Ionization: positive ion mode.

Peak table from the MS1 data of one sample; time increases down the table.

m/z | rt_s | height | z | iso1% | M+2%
565.798 | 193 | 5.2e3 | - | - | -
613.295 | 193 | 4.8e3 | - | - | -
257.979 | 193 | 4.7e3 | - | - | -
912.265 | 193 | 3.1e3 | - | - | -
561.297 | 194 | 1.5e4 | - | - | -
829.442 | 194 | 1.4e4 | 2 | 88 | -
561.637 | 194 | 6.0e3 | - | - | -
565.946 | 194 | 6.0e3 | - | - | -
874.424 | 194 | 5.3e3 | - | - | -
840.947 | 194 | 4.3e3 | 2 | 87 | -
791.423 | 194 | 3.5e3 | - | - | -
573.619 | 194 | 3.4e3 | - | - | -
424.713 | 194 | 3.3e3 | - | - | -
430.466 | 194 | 3.2e3 | - | - | -
424.964 | 194 | 3.2e3 | - | - | -
560.970 | 194 | 1.5e4 | 1 | 17 | -
431.710 | 194 | 7.4e3 | 2 | 48 | -
874.625 | 194 | 7.2e3 | - | - | -
874.824 | 194 | 6.8e3 | - | - | -
607.319 | 194 | 4.9e3 | 3 | 93 | -
265.220 | 194 | 4.7e3 | - | - | -
875.025 | 194 | 4.3e3 | - | - | -
843.206 | 194 | 3.3e3 | - | - | -
405.677 | 195 | 4.7e3 | - | - | -
645.592 | 195 | 4.9e3 | - | - | -
645.345 | 195 | 4.1e3 | 2 | 98 | -
580.310 | 195 | 1.2e4 | 2 | 57 | -
625.649 | 195 | 7.0e3 | 3 | 86 | -
671.842 | 195 | 4.7e3 | 2 | 84 | -
267.156 | 195 | 3.3e3 | - | - | -
633.338 | 196 | 1.4e4 | 2 | 60 | -
641.323 | 196 | 1.2e4 | 2 | 66 | -
339.046 | 196 | 9.9e3 | - | - | -
450.039 | 196 | 6.8e3 | 1 | 19 | -
215.050 | 196 | 6.6e3 | - | - | -
563.806 | 196 | 3.8e3 | 1 | 53 | -
472.021 | 196 | 3.8e3 | - | - | -
652.313 | 196 | 3.5e3 | 2 | 82 | -
427.882 | 196 | 1.4e4 | 3 | 69 | -
901.033 | 196 | 4.7e3 | - | - | -
901.236 | 196 | 3.4e3 | - | - | -
932.049 | 196 | 8.1e3 | - | - | -
932.248 | 196 | 7.8e3 | - | - | -
931.848 | 196 | 5.9e3 | - | - | -
932.453 | 196 | 5.7e3 | - | - | -
932.658 | 196 | 3.6e3 | - | - | -
553.674 | 196 | 6.5e3 | - | - | -
718.024 | 196 | 4.9e3 | - | - | -
718.369 | 196 | 4.7e3 | 1 | 43 | -
900.842 | 196 | 4.4e3 | - | - | -
739.154 | 197 | 1.7e4 | 2 | 50 | -
591.729 | 197 | 1.4e4 | - | - | -
591.327 | 197 | 1.1e4 | 1 | 15 | -
738.904 | 197 | 9.1e3 | 2 | 138 | -
591.928 | 197 | 8.2e3 | - | - | -
553.875 | 197 | 5.4e3 | - | - | -
740.698 | 197 | 5.0e3 | 3 | 132 | -
691.842 | 197 | 5.0e3 | 2 | 48 | -
553.470 | 197 | 4.6e3 | - | - | -
566.982 | 197 | 4.6e3 | 3 | 117 | -
554.076 | 197 | 3.9e3 | - | - | -
592.128 | 197 | 3.9e3 | - | - | -
599.117 | 197 | 3.5e3 | - | - | -
748.641 | 197 | 3.5e3 | - | - | -
599.316 | 197 | 3.4e3 | - | - | -
591.526 | 197 | 1.5e4 | - | - | -
177.951 | 197 | 4.7e3 | - | - | -
535.256 | 197 | 3.3e3 | - | - | -
881.940 | 197 | 3.3e3 | - | - | -
668.565 | 197 | 3.2e3 | 2 | 113 | -
613.276 | 197 | 3.3e3 | 2 | 74 | -
278.027 | 197 | 3.2e3 | - | - | -
203.063 | 198 | 1.1e4 | - | - | -
315.077 | 198 | 3.8e3 | - | - | -
550.629 | 198 | 3.4e3 | 3 | 103 | -
736.380 | 198 | 1.7e4 | 2 | 77 | -
503.905 | 198 | 6.2e3 | 3 | 81 | -
642.311 | 198 | 4.9e3 | - | - | -
741.706 | 198 | 4.7e3 | 3 | 112 | -
642.317 | 199 | 6.0e3 | - | - | -
737.379 | 199 | 4.9e3 | - | - | -
642.515 | 199 | 4.5e3 | - | - | -
414.885 | 199 | 4.5e3 | 3 | 64 | -
378.179 | 199 | 3.9e3 | - | - | -
635.819 | 199 | 3.2e3 | 2 | 84 | -
621.823 | 199 | 3.2e3 | 2 | 81 | -
952.524 | 199 | 1.2e4 | - | - | -
597.566 | 199 | 9.3e3 | 2 | 41 | -
597.315 | 199 | 7.7e3 | 2 | 82 | -
840.840 | 199 | 7.5e3 | 2 | 74 | -
797.775 | 199 | 6.2e3 | - | - | -
952.964 | 199 | 5.5e3 | - | - | -
790.182 | 199 | 3.4e3 | - | - | -
796.082 | 199 | 3.3e3 | 1 | 47 | -
779.791 | 200 | 1.4e4 | - | - | -
988.227 | 200 | 1.4e4 | - | - | -
185.114 | 200 | 1.3e4 | - | - | -
769.244 | 200 | 1.1e4 | - | - | -
987.223 | 200 | 1.1e4 | - | - | -
797.973 | 200 | 7.8e3 | - | - | -
779.976 | 200 | 6.1e3 | - | - | -
798.176 | 200 | 5.9e3 | - | - | -
790.384 | 200 | 4.8e3 | - | - | -
660.057 | 200 | 4.6e3 | - | - | -
846.368 | 200 | 4.2e3 | - | - | -
997.213 | 200 | 4.0e3 | - | - | -
608.975 | 200 | 3.6e3 | 3 | 94 | -
796.426 | 200 | 3.5e3 | - | - | -
861.168 | 200 | 3.4e3 | - | - | -
997.456 | 200 | 3.3e3 | - | - | -
857.470 | 200 | 1.7e4 | - | - | -
857.572 | 200 | 1.6e4 | - | - | -
952.624 | 200 | 1.1e4 | - | - | -
952.410 | 200 | 1.1e4 | - | - | -
952.857 | 200 | 9.1e3 | - | - | -
846.170 | 200 | 7.0e3 | - | - | -
798.370 | 200 | 4.0e3 | - | - | -
665.145 | 200 | 3.2e3 | - | - | -
361.139 | 200 | 3.1e3 | - | - | -
472.277 | 200 | 1.4e4 | 2 | 48 | -
952.637 | 200 | 1.2e4 | - | - | -
846.070 | 200 | 9.8e3 | - | - | -
952.741 | 200 | 8.7e3 | - | - | -
672.302 | 200 | 5.0e3 | 2 | 82 | -
939.733 | 200 | 4.4e3 | - | - | -
491.251 | 200 | 4.1e3 | - | - | -
729.304 | 200 | 3.9e3 | - | - | -
714.731 | 201 | 1.8e4 | - | - | -
845.969 | 201 | 8.7e3 | - | - | -
741.623 | 201 | 7.3e3 | 1 | 44 | -
298.040 | 201 | 3.9e3 | - | - | -
529.333 | 201 | 1.5e4 | - | - | -
659.828 | 201 | 9.6e3 | - | - | -
857.776 | 201 | 8.9e3 | - | - | -
284.144 | 201 | 4.2e3 | - | - | -
474.671 | 201 | 3.4e3 | - | - | -
697.827 | 201 | 7.1e3 | 1 | 48 | -
698.319 | 201 | 5.1e3 | - | - | -
218.977 | 201 | 3.8e3 | - | - | -
460.231 | 201 | 3.2e3 | 3 | 88 | -
465.552 | 201 | 1.7e4 | 3 | 76 | -
349.417 | 201 | 5.3e3 | - | - | -
940.296 | 201 | 4.8e3 | - | - | -
452.902 | 201 | 4.5e3 | 3 | 77 | -
370.840 | 201 | 4.4e3 | 3 | 55 | -
689.838 | 201 | 4.4e3 | 2 | 94 | -
940.418 | 201 | 3.5e3 | - | - | -
555.760 | 201 | 3.5e3 | - | - | -
703.598 | 201 | 3.3e3 | - | - | -
478.537 | 201 | 3.2e3 | - | - | -
282.903 | 202 | 3.4e3 | - | - | -
940.185 | 202 | 9.0e3 | - | - | -
257.979 | 202 | 4.6e3 | - | - | -
481.436 | 202 | 3.4e3 | - | - | -
942.391 | 202 | 1.2e4 | 2 | 83 | -
641.249 | 202 | 7.2e3 | 3 | 91 | -
481.189 | 202 | 3.8e3 | - | - | -
324.175 | 202 | 3.1e3 | - | - | -
939.946 | 203 | 1.0e4 | - | - | -
999.062 | 203 | 5.4e3 | - | - | -
377.165 | 203 | 3.9e3 | 2 | 37 | -
998.879 | 203 | 1.0e4 | - | - | -
940.311 | 203 | 6.6e3 | - | - | -
231.904 | 203 | 5.6e3 | - | - | -
494.778 | 203 | 5.2e3 | - | - | -
715.378 | 203 | 4.2e3 | 1 | 46 | -
341.131 | 203 | 4.2e3 | - | - | -
256.954 | 203 | 3.3e3 | - | - | -
537.797 | 203 | 7.9e3 | 2 | 57 | -
530.316 | 203 | 4.1e3 | 1 | 44 | -
274.198 | 203 | 3.4e3 | - | - | -
719.935 | 203 | 3.2e3 | - | - | -
991.312 | 204 | 7.6e3 | - | - | -
834.415 | 204 | 4.8e3 | 2 | 83 | -
231.907 | 204 | 5.7e3 | - | - | -
933.181 | 204 | 4.1e3 | - | - | -
268.083 | 205 | 3.8e3 | - | - | -
670.615 | 205 | 4.6e3 | - | - | -
586.780 | 205 | 1.6e4 | 2 | 37 | -
586.528 | 205 | 1.1e4 | 2 | 99 | -
781.698 | 205 | 8.3e3 | 3 | 106 | -
596.515 | 205 | 3.8e3 | - | - | -
255.010 | 205 | 3.6e3 | - | - | -
203.063 | 206 | 1.5e4 | - | - | -
732.857 | 206 | 3.6e3 | - | - | -
814.282 | 206 | 3.4e3 | - | - | -
388.192 | 206 | 3.1e3 | 2 | 49 | -
814.171 | 206 | 3.9e3 | - | - | -
456.700 | 206 | 3.9e3 | - | - | -
456.450 | 206 | 3.4e3 | 2 | 47 | -
805.588 | 206 | 3.2e3 | - | - | -
595.612 | 206 | 1.5e4 | 3 | 92 | -
447.212 | 206 | 1.1e4 | - | - | -
446.964 | 206 | 1.1e4 | 2 | 46 | -
582.966 | 206 | 8.9e3 | 3 | 78 | -
557.955 | 206 | 5.4e3 | 3 | 95 | -
177.951 | 206 | 4.9e3 | - | - | -
590.290 | 206 | 4.7e3 | 3 | 101 | -
915.688 | 206 | 3.8e3 | - | - | -
915.812 | 206 | 3.7e3 | - | - | -
